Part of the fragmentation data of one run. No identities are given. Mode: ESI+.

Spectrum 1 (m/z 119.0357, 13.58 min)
74.9554:29 77.0129:29 85.9467:27 99.9570:13 105.0143:27 107.0399:34 108.0158:100 113.9650:25 114.0193:43

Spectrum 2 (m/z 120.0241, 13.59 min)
96.9930:11 97.0131:15 99.0085:6 107.0319:20 108.0157:100 109.0164:27 111.9589:5 111.9711:13 112.9773:8 113.9607:14 118.0015:9

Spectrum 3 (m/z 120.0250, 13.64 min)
95.0308:9 97.0101:10 99.0100:14 108.0156:100 111.9710:6 113.9610:11 116.9540:6 120.0270:10

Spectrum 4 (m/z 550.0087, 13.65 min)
115.9609:17 132.9741:4 133.9689:23 151.9788:5 168.9428:5 171.9964:4 231.9082:4 247.9294:5 248.0461:4 250.9062:7 259.9396:4 280.9421:3 308.9373:4 321.9332:5 322.8593:4 324.9303:4 423.8570:5 433.9429:4 435.7043:4 443.3802:6 523.9747:4 525.9938:8 526.4955:7 526.7504:4 526.9935:100 527.4310:5 527.4941:28 527.9967:12 528.1679:4 536.9972:6 537.5042:5 538.4992:14 539.0214:4 539.9608:4 543.2302:4 545.9525:5

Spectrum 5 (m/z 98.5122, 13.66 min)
77.9990:10 82.9943:2 86.0075:11 87.0045:82 90.9484:7 95.0120:6 95.9614:3 96.0096:100 97.0091:2

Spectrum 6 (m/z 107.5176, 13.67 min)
86.0040:100 95.0105:31 97.0065:19 98.0141:43 99.0140:29 104.0168:31 105.0161:31 106.0064:22

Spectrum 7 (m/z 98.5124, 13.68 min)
77.9986:11 86.0055:4 86.9025:4 87.0043:91 90.9484:6 95.0142:5 96.0093:100 97.0105:6

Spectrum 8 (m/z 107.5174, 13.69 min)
86.0051:91 87.0048:84 89.9657:59 94.0099:81 95.0103:69 98.0111:100 105.0160:81

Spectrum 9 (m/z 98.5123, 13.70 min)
85.9942:2 86.0083:5 87.0046:81 87.0984:2 88.9767:2 93.0481:2 95.0124:5 96.0096:100

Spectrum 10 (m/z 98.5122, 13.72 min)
77.9981:5 86.0064:7 86.9027:2 87.0042:67 87.0981:3 88.0057:2 90.9484:4 95.0102:4 96.0094:100 96.8694:2 97.0088:7

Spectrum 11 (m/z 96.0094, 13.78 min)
87.0044:33 88.9540:5 96.0096:100

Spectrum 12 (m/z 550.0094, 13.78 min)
115.9592:27 131.9716:3 133.9708:29 151.9829:5 175.9885:2 232.9217:3 247.9302:4 258.9642:3 453.9435:2 454.9329:2 470.9766:4 517.9809:3 525.9952:12 526.4965:4 526.9944:100 527.4943:22 527.9888:7 537.9973:3 538.5022:14 538.9899:4 544.9545:2

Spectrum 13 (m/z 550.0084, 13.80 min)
113.9626:5 115.9602:16 133.9694:18 250.9130:2 321.9283:4 336.7976:3 433.9425:3 454.9331:2 470.9747:2 525.9933:4 526.4988:4 526.9929:100 527.4946:18 527.9994:4 536.9929:2 537.9975:2 538.5040:17 539.0079:3 545.9639:3

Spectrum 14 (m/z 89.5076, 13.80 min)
86.0075:6 87.0042:100

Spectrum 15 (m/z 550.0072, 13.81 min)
113.9645:3 115.9604:29 133.9705:13 151.9845:4 184.9520:2 321.9351:5 467.1642:2 525.9913:5 526.4854:6 526.9225:4 526.9933:100 527.4947:28 527.9939:3 538.5021:12 539.0128:4 539.9993:2

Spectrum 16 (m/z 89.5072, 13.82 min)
77.9998:3 86.0070:5 87.0039:100 88.0050:3

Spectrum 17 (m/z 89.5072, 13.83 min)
78.0003:5 86.0079:12 87.0038:100

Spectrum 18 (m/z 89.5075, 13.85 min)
77.9985:3 86.0084:5 87.0044:100

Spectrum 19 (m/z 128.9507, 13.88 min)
86.9435:7 97.0058:9 107.9985:9 111.9685:8 113.9640:10 114.9701:50 116.9707:9 117.0216:9 117.9437:9 121.9659:11 128.9490:100

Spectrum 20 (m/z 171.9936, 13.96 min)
97.9705:13 102.9487:14 103.9374:8 107.9508:7 113.9495:9 114.9750:8 122.0160:6 125.9620:19 129.9355:9 129.9798:10 130.9646:29 132.0040:53 132.9728:12 137.9647:7 141.9840:8 147.9874:17 148.0184:46 148.9792:100 149.9245:13 149.9642:12 149.9902:15 150.0190:48 150.8964:11 150.9768:11 153.9578:24 155.9669:15 159.9678:6 163.9446:15 167.9512:14 167.9846:21

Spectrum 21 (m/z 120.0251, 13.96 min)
74.9506:3 78.9819:5 85.0040:3 88.9529:4 90.9493:2 96.0095:2 97.0108:5 97.0295:3 99.0167:4 103.9766:2 106.0184:2 107.9717:6 108.0158:100 111.9668:2 112.9458:2 113.9633:4 117.0142:3 118.0193:3

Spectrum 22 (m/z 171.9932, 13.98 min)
78.9984:7 85.9461:9 87.9427:8 90.9499:7 107.9504:8 111.0767:6 113.9658:21 115.9580:6 122.0184:8 125.9877:7 126.9666:13 128.9488:7 129.9805:8 130.9648:29 131.9277:11 132.0032:25 133.9751:7 143.9738:20 147.9659:10 148.0183:35 148.9757:100 148.9980:9 149.9382:19 149.9907:13 150.0134:47 150.9734:11 151.9801:6 154.9670:7 155.9670:7 157.9674:11 159.9757:24 165.9936:16 166.0312:10 167.0064:9 168.0260:6 171.9947:9

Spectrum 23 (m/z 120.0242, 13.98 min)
96.9745:3 97.0173:4 97.9505:3 100.9439:3 103.0172:2 107.9933:3 108.0151:100 109.0179:3 111.9666:6 112.9529:2 112.9824:8 113.9614:12 117.0153:3 118.0202:4

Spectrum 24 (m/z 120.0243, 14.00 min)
75.9470:3 96.0100:3 97.0115:10 107.0314:4 107.8580:2 108.0148:100 109.0079:4 112.9715:5 113.9625:6 117.0193:8

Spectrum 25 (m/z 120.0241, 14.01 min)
74.9528:4 78.9851:4 85.0074:8 97.0041:9 98.9425:2 99.0096:13 102.0133:4 108.0150:100 108.1180:9 110.0116:5 113.9396:4 113.9592:9 118.0063:6

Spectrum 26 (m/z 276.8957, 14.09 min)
169.9361:11 170.9342:16 171.8734:17 185.9253:11 189.8744:11 191.0080:11 196.9145:11 199.8891:11 201.9196:31 203.9326:23 205.1144:10 205.9417:12 208.9091:11 211.9189:13 211.9775:12 213.8911:27 213.9241:100 214.9295:12 214.9840:12 215.9829:20 219.8370:10 219.9200:15 220.9229:15 229.9923:35 231.9329:60 235.8633:12 236.9453:22 237.9353:10 252.9138:13 252.9514:12 253.8771:15 254.9489:60 255.9427:12 255.9746:23 272.9262:13 275.1608:12

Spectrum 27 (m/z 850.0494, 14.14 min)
83.0214:3 236.9747:3 247.0892:3 250.9046:4 250.9379:5 313.8295:3 324.9350:5 335.2100:6 340.9223:3 355.9548:3 360.9441:3 411.9623:4 451.9547:10 526.2064:5 539.4504:3 543.9730:9 563.9869:3 574.0245:3 598.0945:3 630.7828:3 635.9692:5 646.6772:4 652.6467:5 656.1466:4 668.9549:3 675.9816:17 694.0012:4 715.3520:4 762.1242:6 765.5869:4 807.8998:5 807.9953:100 808.0704:3 808.9972:15 809.9959:6 850.0555:39

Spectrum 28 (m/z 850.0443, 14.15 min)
173.9935:3 220.0027:3 247.9426:3 299.9250:4 301.9508:3 341.9090:4 359.9255:3 370.9778:3 411.9344:5 412.8679:3 431.9435:4 439.9938:3 451.9574:3 501.0008:4 516.6645:3 526.5518:3 533.7241:3 543.9596:3 561.9531:3 563.9776:4 569.7112:3 604.6981:5 627.9727:3 668.1635:3 668.6132:3 668.6561:3 675.9589:6 676.9684:3 701.2845:4 756.6893:3 803.9028:3 807.8189:3 807.8959:3 808.0022:100 808.9988:16 850.0456:25

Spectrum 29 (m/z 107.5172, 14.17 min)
86.0079:100 89.9433:31 95.0134:35 96.0101:43 99.0122:39

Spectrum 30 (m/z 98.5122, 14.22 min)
77.9983:22 79.0201:5 82.9934:6 86.0071:10 87.0049:68 90.9463:17 92.9632:5 95.0134:6 96.0102:100 97.0100:6

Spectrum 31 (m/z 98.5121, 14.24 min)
77.9965:9 87.0034:100 88.9535:6 90.9464:9 96.0089:94

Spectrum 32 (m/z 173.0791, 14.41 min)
84.9588:9 110.9998:10 122.0214:17 126.9615:13 129.9960:11 130.0345:9 130.9663:7 131.9847:7 132.0030:9 133.9628:8 148.0065:9 148.9793:21 149.9374:10 150.0133:100 150.9735:10 162.0058:5 168.0258:9 169.9708:12 169.9961:10 173.0782:51

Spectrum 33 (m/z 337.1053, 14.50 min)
83.0188:7 151.0921:6 158.9646:4 189.0079:6 194.0808:5 220.8974:6 222.9008:8 225.8653:9 238.0685:7 240.9117:8 251.8995:7 260.8915:6 266.9077:8 271.8682:7 273.8468:5 279.1033:4 282.9557:4 289.8584:6 293.8849:8 294.9884:7 295.8433:9 309.9414:5 311.3869:7 314.8720:11 315.8539:7 331.8713:7 333.8929:4 337.1098:100

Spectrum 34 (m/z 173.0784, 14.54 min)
84.9568:19 90.9017:10 102.9722:8 114.9972:12 116.9422:7 148.9792:14 149.9356:35 150.0127:100 155.1120:8 167.9560:17 168.0300:8 169.0342:13 173.0748:50

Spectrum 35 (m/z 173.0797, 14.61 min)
84.9584:23 85.9616:18 114.9705:10 125.9561:10 131.9773:10 132.0024:38 143.9983:11 148.9709:21 150.0144:100 155.9622:10 158.0031:11 162.0109:21 173.0798:60

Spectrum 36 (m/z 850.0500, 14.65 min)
193.9966:5 213.9788:3 223.0933:3 227.8972:3 269.9345:3 324.9365:3 336.9360:4 337.9445:3 348.9720:5 449.9622:3 451.9565:5 513.7390:3 531.9321:3 543.9674:7 557.5916:3 561.9822:5 563.9635:3 574.7239:3 592.0132:5 627.9824:3 646.3240:5 655.9740:4 670.7325:3 675.9422:5 675.9822:6 676.9949:3 696.7047:5 716.2120:3 717.6705:4 743.9838:3 766.6647:3 803.5800:4 807.8840:4 808.0029:100 808.9919:21 850.0522:52

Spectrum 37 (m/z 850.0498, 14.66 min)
143.0546:9 156.9987:5 193.9972:5 203.9052:5 210.9627:4 245.9294:5 256.9692:5 268.9872:4 319.9334:7 320.9128:5 357.9471:9 359.9283:5 411.9768:5 457.9005:5 501.0069:5 543.9601:12 563.9703:8 569.9367:6 598.7147:5 613.5609:6 636.0128:5 655.8735:5 655.9681:9 659.7149:5 675.9881:13 694.0093:8 697.5504:5 705.7744:6 724.4462:8 788.1542:7 807.6387:6 807.7427:5 807.8704:5 807.9969:100 809.0126:25 850.0417:53

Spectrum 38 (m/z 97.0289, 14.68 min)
86.0015:9 87.0032:100 88.5110:19

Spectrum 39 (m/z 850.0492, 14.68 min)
83.0219:4 175.9863:11 185.9499:3 232.9172:3 236.9583:5 245.9360:3 247.0025:4 268.8730:3 292.8270:5 310.9364:4 319.9351:4 321.9106:4 337.9467:7 338.9380:3 391.9330:6 409.0177:4 420.6725:3 431.9496:4 555.0654:4 563.6879:4 563.9603:10 584.7285:4 655.9734:3 675.9805:6 676.9847:6 696.0065:3 703.6384:4 726.4278:5 791.7026:3 806.6295:4 807.7982:6 807.9310:8 807.9968:100 808.7587:3 809.0079:11 850.0417:37

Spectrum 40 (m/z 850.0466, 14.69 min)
83.0234:5 154.9937:4 158.9616:4 176.2035:4 245.9264:4 247.9310:4 319.9329:7 320.9240:4 335.9513:4 339.9150:5 355.7386:6 394.9401:3 436.9438:4 449.9567:8 451.9453:7 461.1517:4 503.9632:6 543.9664:5 598.7171:4 635.8046:4 653.8762:4 654.7820:4 655.9781:6 660.6531:4 675.9753:11 694.0049:3 695.0332:4 695.9831:8 805.9852:4 807.8087:4 807.9026:10 808.0054:100 808.3857:3 809.0067:36 810.0167:10 850.0488:44

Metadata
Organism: Mus musculus
MS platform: Bruker impact HD (Q-TOF)
Preparation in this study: Untargeted LC-MS/MS on a Bruker impact HD Q-TOF of extracts from maternal and fetal tissues, serum, urine, feces and cecal content.
Time: embryonic day 17.5
Material: urine
Data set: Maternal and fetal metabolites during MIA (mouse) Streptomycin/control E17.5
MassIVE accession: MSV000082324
